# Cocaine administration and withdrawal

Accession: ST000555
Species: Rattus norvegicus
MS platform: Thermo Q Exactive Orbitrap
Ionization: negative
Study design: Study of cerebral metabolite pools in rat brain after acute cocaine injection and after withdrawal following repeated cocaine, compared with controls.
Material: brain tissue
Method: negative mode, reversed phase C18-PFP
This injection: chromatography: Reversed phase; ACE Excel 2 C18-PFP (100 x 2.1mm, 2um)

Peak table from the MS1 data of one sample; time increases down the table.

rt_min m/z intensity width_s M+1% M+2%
3.84 657.5 8.0e3 3 32 -
3.84 887.9 3.0e4 2 25 5
3.84 532.4 1.7e4 2 16 -
3.84 439.2 5.7e3 5 - -
3.85 698.2 1.6e4 2 - -
3.85 601.5 1.2e4 2 34 19
3.85 989.3 9.1e3 1 - -
3.85 249.1 7.3e3 3 - -
3.85 494.3 6.2e3 2 50 -
3.85 558.6 5.7e3 2 - -
3.86 364.2 2.4e4 2 26 -
3.86 999.8 9.5e3 2 - -
3.86 363.2 7.9e3 3 - -
3.86 808.7 7.5e3 5 - -
3.86 709.0 7.4e3 4 - -
3.87 944.5 9.9e3 3 48 -
3.87 317.2 7.4e3 2 26 23
3.87 570.3 6.3e3 3 28 29
3.87 860.1 5.7e3 3 - -
3.88 749.0 3.1e4 2 - -
3.88 599.0 2.0e4 1 - -
3.88 346.2 1.8e4 2 19 -
3.88 762.7 1.0e4 3 - -
3.88 761.8 1.0e4 2 - -
3.88 749.6 9.7e3 4 - -
3.89 477.4 3.5e4 2 24 9
3.89 745.0 2.3e4 2 - -
3.89 650.3 1.2e4 3 - -
3.89 609.8 1.1e4 2 - -
3.89 994.0 6.8e3 3 - -
3.89 813.3 1.3e4 3 - -
3.89 430.4 1.0e4 3 32 -
3.89 834.7 9.1e3 3 - -
3.89 813.9 8.1e3 3 21 -
3.90 636.3 1.4e4 3 - -
3.91 250.7 1.4e4 2 - -
3.91 708.0 8.2e3 6 - -
3.92 647.5 2.3e4 3 15 -
3.92 885.1 2.3e4 3 29 15
3.92 373.3 1.1e4 2 - -
3.92 269.2 6.4e3 2 27 -
3.93 863.6 1.9e4 3 30 -
3.93 596.7 1.7e4 3 - -
3.93 692.5 1.4e4 2 31 -
3.93 597.4 1.3e4 3 - -
3.93 851.9 7.9e3 3 - -
3.93 483.2 7.6e3 2 29 -
3.93 309.2 6.6e3 2 - -
3.93 864.0 3.2e4 2 17 -
3.93 852.9 1.1e4 2 30 -
3.94 907.1 9.3e3 3 - -
3.94 228.9 7.8e3 16 - -
3.95 411.3 6.2e3 2 - -
3.95 991.8 6.1e3 4 - -
3.96 980.8 1.9e4 2 53 -
3.96 680.2 1.9e4 2 12 -
3.96 629.6 1.4e4 3 - -
3.96 731.4 6.6e3 3 - -
3.97 834.3 2.2e4 2 16 -
3.97 787.3 1.8e4 3 - -
3.97 669.5 1.7e4 2 - -
3.97 838.0 1.7e4 2 48 9
3.97 265.0 1.5e4 3 12 -
3.97 637.0 7.0e3 4 - -
3.97 630.2 6.6e3 3 - -
3.98 670.5 2.6e4 3 14 -
3.98 242.2 2.2e4 2 19 10
3.98 329.2 5.6e3 2 - -
3.98 274.2 1.7e4 2 29 -
3.98 896.4 1.1e4 2 66 -
3.98 834.8 8.3e3 3 - -
3.98 783.6 6.6e3 3 - -
3.98 974.6 6.1e3 4 75 -
3.98 895.9 5.6e3 4 - -
3.99 298.2 8.7e3 2 - -
4.00 444.3 1.7e4 2 43 16
4.01 850.1 6.7e3 3 - -
4.02 481.2 5.9e3 2 - -
4.03 647.2 6.9e3 3 - -
4.03 282.2 5.9e3 2 - -
4.03 792.0 5.8e3 5 - -
4.03 974.3 5.6e3 3 - -
4.03 883.6 2.8e4 4 68 24
4.03 697.8 2.1e4 4 - -
4.03 766.3 1.2e4 2 61 -
4.03 680.4 6.2e3 2 51 -
4.04 987.3 1.1e4 2 - -
4.04 730.3 7.4e3 2 - -
4.04 803.1 6.2e3 5 - -
4.05 781.0 2.2e4 3 41 -
4.05 332.2 1.9e4 2 23 -
4.05 215.1 5.9e3 3 18 -
4.06 442.3 1.6e4 2 26 -
4.06 806.7 8.5e3 6 - -
4.06 676.1 7.4e3 4 - -
4.06 831.7 6.6e3 3 - -
4.06 776.9 1.3e4 2 - -
4.06 317.1 1.0e4 2 - -
4.06 253.1 1.0e4 2 23 -
4.06 204.1 8.1e3 2 - -
4.07 355.2 1.6e4 2 26 -
4.07 845.4 1.0e4 3 48 24
4.08 155.1 1.3e4 3 - -
4.08 738.7 6.2e3 3 - -
4.09 410.3 2.6e4 2 25 16
4.09 984.2 8.0e3 2 - -
4.09 271.3 1.5e4 2 30 -
4.09 828.2 1.1e4 4 35 -
4.09 985.0 8.6e3 2 45 -
4.10 614.9 1.2e4 2 - -
4.10 637.2 7.3e3 3 50 -
4.11 321.2 8.5e3 2 25 -
4.12 274.1 2.9e4 2 17 -
4.12 767.5 5.9e3 2 - -
4.12 340.4 5.8e3 2 - -
4.13 679.7 1.4e4 3 - -
4.13 819.2 1.3e4 4 - -
4.13 442.3 1.1e4 2 - -
4.13 839.3 1.1e4 2 - -
4.13 880.1 1.1e4 3 24 -
4.13 593.0 1.1e4 3 - -
4.13 443.3 6.2e3 2 - -
4.13 594.5 2.2e4 2 30 25
4.13 879.6 1.9e4 3 21 -
4.13 296.7 1.7e4 2 18 -
4.13 141.1 1.6e4 2 - -
4.13 629.0 1.2e4 3 - -
4.13 838.7 1.2e4 4 - -
4.13 305.2 1.2e4 2 24 -
4.14 594.2 1.5e4 3 43 -
4.14 819.8 6.9e3 2 - -
4.14 197.1 6.8e3 3 - -
4.14 294.1 6.3e3 2 - -
4.15 870.2 3.3e4 3 13 -
4.15 906.3 1.5e4 1 - -
4.17 466.3 1.3e4 2 28 -
4.17 550.1 6.1e3 3 46 -
4.18 791.3 1.7e4 2 - -
4.18 314.3 1.0e4 2 - -
4.18 502.2 6.9e3 2 - -
4.19 484.3 6.3e3 3 44 -
4.21 471.4 2.1e4 3 34 -
4.21 257.2 9.2e3 2 18 -
4.21 493.5 6.2e3 4 - -
4.21 235.2 5.7e3 3 - -
4.21 385.1 3.2e4 2 26 16
4.21 281.3 3.2e4 2 23 -
4.21 279.3 2.1e4 2 24 -
4.22 872.5 1.3e4 3 - -
4.22 468.4 9.6e3 2 45 -
4.23 871.9 1.8e4 3 - -
4.23 307.2 7.7e3 2 28 -
4.23 653.7 5.6e3 3 - -
4.24 414.3 3.2e4 3 37 -
4.24 436.4 5.8e3 4 - -
4.25 334.8 6.9e3 2 - -
4.25 887.1 5.7e3 3 - -
4.25 719.9 9.3e3 1 - -
4.25 413.2 5.9e3 4 - -
4.26 804.2 2.2e4 3 48 -
4.26 334.3 6.1e3 4 - -
4.26 215.1 5.8e3 2 - -
4.27 602.6 8.1e3 3 39 -
4.28 281.1 2.1e4 2 - -
4.28 431.4 9.0e3 3 - -
4.29 434.2 6.5e3 2 - -
4.30 274.3 7.8e3 3 - -
4.31 571.3 8.9e3 2 42 -
4.31 347.2 7.8e3 2 - -
4.32 471.3 9.2e3 2 - -
4.32 484.3 6.5e3 2 - -
4.32 299.1 1.1e4 2 18 -
4.33 487.3 9.9e3 3 - -
4.34 314.1 1.0e4 3 33 -
4.34 414.3 1.0e4 3 - -
4.34 336.1 6.0e3 2 - -
4.35 423.3 2.1e4 3 32 13
4.35 445.3 9.3e3 3 - -
4.35 211.2 8.7e3 3 - -
4.36 745.0 9.4e3 2 35 -
4.36 227.2 1.0e4 6 - -
4.36 351.2 9.8e3 3 25 -
4.36 252.1 8.9e3 4 - -
4.36 329.3 6.4e3 3 - -
4.36 345.2 6.2e3 2 - -
4.37 226.1 2.9e4 2 - -
4.37 242.2 2.0e4 2 - -
4.37 342.1 6.5e3 4 - -
4.38 410.3 2.0e4 4 34 -
4.38 442.2 6.0e3 2 - -
4.39 229.0 2.0e4 3 14 -
4.39 206.2 1.0e4 2 - -
4.39 307.3 3.1e4 2 23 -
4.39 391.1 1.3e4 2 29 24
4.39 496.5 7.4e3 3 - -
4.40 413.2 1.3e4 2 - -
4.41 331.2 2.4e4 2 21 -
4.42 297.2 1.6e4 2 24 -
4.42 346.0 1.5e4 2 28 -
4.42 728.5 6.0e3 4 - -
4.43 955.2 8.7e3 3 - -
4.43 350.2 7.4e3 2 - -
4.43 955.9 7.2e3 2 - -
4.43 311.2 7.0e3 2 - -
4.45 304.2 1.5e4 2 18 14
4.45 970.8 8.1e3 4 - -
4.46 493.3 2.3e4 2 - -
4.46 235.3 1.5e4 2 - -
4.46 466.3 1.4e4 2 - -
4.46 154.2 6.1e3 2 - -
4.46 572.1 5.9e3 2 - -
4.47 239.1 7.8e3 3 - -
4.47 793.5 1.1e4 2 42 -
4.48 354.2 5.8e3 2 - -
4.49 954.9 1.3e4 2 - -
4.50 943.6 2.3e4 4 57 -
4.51 493.3 3.6e4 2 31 13
4.51 235.3 2.8e4 2 - -
4.51 515.3 2.6e4 2 31 -
4.51 528.4 1.4e4 2 35 -
4.51 598.9 1.2e4 2 35 -
4.51 621.1 9.0e3 3 - -
4.51 705.0 6.2e3 2 49 -
4.51 908.2 6.1e3 3 43 -
4.53 424.3 3.0e4 2 33 -
4.53 367.3 1.1e4 2 - -
4.53 392.4 7.3e3 2 26 -
4.53 544.4 7.0e3 2 - -
4.54 355.3 2.0e4 2 - -
4.54 166.1 1.7e4 2 - -
4.54 356.6 1.0e4 14 30 -
4.54 268.1 7.0e3 2 - -
4.54 466.3 6.3e3 2 - -
4.55 444.3 3.0e4 2 28 27
4.55 341.3 2.7e4 2 21 -
4.55 436.2 1.2e4 2 - -
4.55 607.5 6.5e3 2 56 -
4.56 211.1 1.6e4 2 - -
4.56 736.5 1.1e4 2 61 -
4.56 174.2 8.9e3 2 - -
4.56 325.2 6.2e3 2 36 -
4.57 951.7 8.8e3 2 - -
4.57 246.1 7.1e3 4 - -
4.58 215.2 1.8e4 2 18 -
4.58 283.2 1.2e4 3 - -
4.58 403.3 2.6e4 2 28 -
4.58 307.3 1.2e4 2 - -
4.58 508.8 5.7e3 3 - -
4.62 145.0 1.6e4 55 - -
4.62 262.1 1.6e4 2 - -
4.62 278.2 8.8e3 2 - -
4.62 264.2 8.1e3 2 - -
4.62 440.4 6.7e3 4 - -
4.63 621.5 3.2e4 2 36 13
4.63 187.1 8.5e3 2 - -
4.63 474.4 7.7e3 7 - -
4.63 226.2 6.2e3 2 - -
4.64 399.1 8.3e3 4 - -
4.64 463.4 7.7e3 3 - -
4.65 609.3 1.9e4 3 48 -
4.65 504.6 1.1e4 2 - -
4.65 421.3 7.4e3 3 - -
4.65 633.2 7.1e3 2 - -
4.65 236.2 6.1e3 2 - -
4.65 587.0 2.8e4 2 56 16
4.65 338.3 1.2e4 2 19 -
4.65 452.3 1.1e4 6 33 -
4.65 631.3 9.1e3 3 - -
4.65 505.2 6.2e3 4 - -
4.66 299.3 2.7e4 2 21 -
4.66 227.2 1.1e4 3 - -
4.66 649.4 7.9e3 2 - -
4.66 786.4 6.5e3 3 - -
4.66 671.2 6.5e3 4 56 -
4.67 416.9 2.7e4 2 31 -
4.67 439.2 1.9e4 2 - -
4.67 667.3 1.3e4 2 - -
4.67 689.3 1.1e4 2 54 -
4.67 773.0 9.4e3 2 - -
4.67 628.3 7.2e3 3 64 -
4.67 523.0 6.8e3 4 - -
4.67 444.1 6.5e3 7 - -
4.67 375.2 6.4e3 4 - -
4.67 416.4 6.3e3 6 - -
4.68 545.3 5.8e3 5 - -
4.69 401.0 7.8e3 12 - -
4.69 593.2 7.8e3 5 - -
4.69 388.3 5.6e3 8 - -
4.69 309.2 9.0e3 2 - -
4.69 440.4 8.3e3 5 - -
4.69 864.9 7.6e3 3 - -
4.71 364.2 3.1e4 2 29 -
4.71 167.0 1.0e4 11 - -
4.71 448.0 8.1e3 1 - -
4.71 253.1 6.4e3 2 - -
4.71 492.2 5.6e3 2 - -
4.72 357.0 3.1e4 5 24 -
4.72 269.1 6.2e3 3 - -
4.72 315.2 6.1e3 5 - -
4.72 339.3 9.9e3 2 - -
4.72 271.2 8.6e3 2 - -
4.73 250.8 1.5e4 20 - -
4.73 395.3 6.4e3 2 - -
4.74 301.2 9.9e3 3 33 -
4.74 206.9 7.2e3 5 - -
4.75 272.9 8.7e3 11 - -
4.75 370.3 6.7e3 4 - -
4.76 334.7 1.2e4 11 - -
4.78 425.2 1.8e4 2 40 -
4.78 213.2 1.4e4 3 19 -
4.78 303.2 1.3e4 2 - -
4.79 356.2 1.7e4 2 - -
4.79 281.2 9.3e3 3 32 -
4.80 359.3 2.3e4 2 34 -
4.80 227.2 1.9e4 2 - -
4.81 374.3 2.3e4 2 29 -
4.81 464.2 7.7e3 2 - -
4.82 505.8 1.9e4 1 47 -
4.82 527.4 1.2e4 3 - -
4.82 209.1 1.1e4 2 - -
4.82 550.0 7.3e3 3 - -
4.83 317.2 1.0e4 3 - -
4.83 861.2 6.6e3 2 - -
4.83 318.4 6.3e3 3 - -
4.83 405.3 2.0e4 3 - -
4.83 406.3 1.0e4 2 34 -
4.83 471.4 6.0e3 3 - -
4.83 859.4 5.7e3 4 - -
4.84 345.5 2.8e4 2 30 -
4.84 344.5 2.2e4 3 - -
4.84 172.2 6.1e3 3 - -
4.85 343.5 1.3e4 2 - -
4.85 342.5 1.1e4 3 - -
4.85 341.4 7.3e3 2 - -
4.85 452.3 7.2e3 3 - -
4.85 367.4 6.8e3 2 - -
4.86 857.2 2.8e4 2 - -
4.86 877.0 6.9e3 3 43 -
4.87 999.8 3.8e4 2 - -
4.87 693.5 1.9e4 2 44 -
4.87 419.0 1.8e4 2 - -
4.87 243.2 1.2e4 3 - -
4.87 325.2 9.1e3 3 - -
4.87 524.5 8.1e3 3 - -
4.87 453.3 7.3e3 3 - -
4.87 335.4 1.8e4 3 36 -
4.87 337.3 1.5e4 2 - -
4.87 861.9 7.3e3 4 - -
4.88 287.2 3.4e4 2 16 -
4.88 239.2 9.7e3 2 - -
4.88 348.3 7.7e3 4 - -
4.89 397.3 3.5e4 2 26 -
4.89 394.3 2.6e4 2 35 15
4.89 455.4 2.3e4 2 35 -
4.89 491.4 6.8e3 2 48 -
4.89 481.2 6.7e3 2 - -
4.89 477.3 6.5e3 2 - -
4.89 386.3 6.2e3 2 - -
4.89 349.3 5.9e3 3 - -
4.89 298.3 1.5e4 4 - -
4.89 223.1 1.2e4 2 - -
4.89 520.4 9.5e3 2 25 -
4.89 357.4 8.8e3 2 - -
4.89 250.4 6.3e3 6 - -
4.89 479.4 5.8e3 8 - -
4.90 381.2 2.5e4 2 35 -
4.90 236.1 2.5e4 2 17 -
4.90 229.0 2.3e4 2 - -
4.90 991.0 1.9e4 3 18 -
4.90 380.1 1.4e4 2 - -
4.90 187.2 1.2e4 2 - -
4.90 235.2 1.1e4 2 - -
4.90 230.1 6.6e3 3 - -
4.90 316.3 6.4e3 2 - -
4.90 642.3 6.3e3 2 - -
4.90 542.6 5.6e3 2 - -
4.91 257.2 1.2e4 2 - -
4.91 302.8 8.3e3 3 - -
4.91 379.2 7.3e3 4 - -
4.91 281.2 1.2e4 2 - -
4.91 228.4 9.8e3 4 - -
4.91 260.2 7.5e3 4 - -
4.91 889.4 6.6e3 2 - -
4.92 311.2 1.9e4 6 - -
4.92 183.2 1.6e4 2 - -
4.92 535.4 1.3e4 2 - -
4.92 433.4 1.2e4 2 - -
4.92 483.3 8.3e3 4 - -
4.93 297.2 3.5e4 2 - -
4.93 325.0 1.2e4 3 - -
4.93 390.4 8.3e3 4 - -
4.94 376.3 3.3e4 2 28 -
4.94 904.4 1.3e4 2 - -
4.94 250.2 1.3e4 2 - -
4.94 487.5 9.6e3 2 - -
4.94 506.3 5.6e3 4 - -
4.95 265.2 2.6e4 2 23 -
4.95 253.2 1.8e4 2 29 -
4.95 407.0 1.4e4 2 - -
4.96 319.3 2.1e4 2 - -
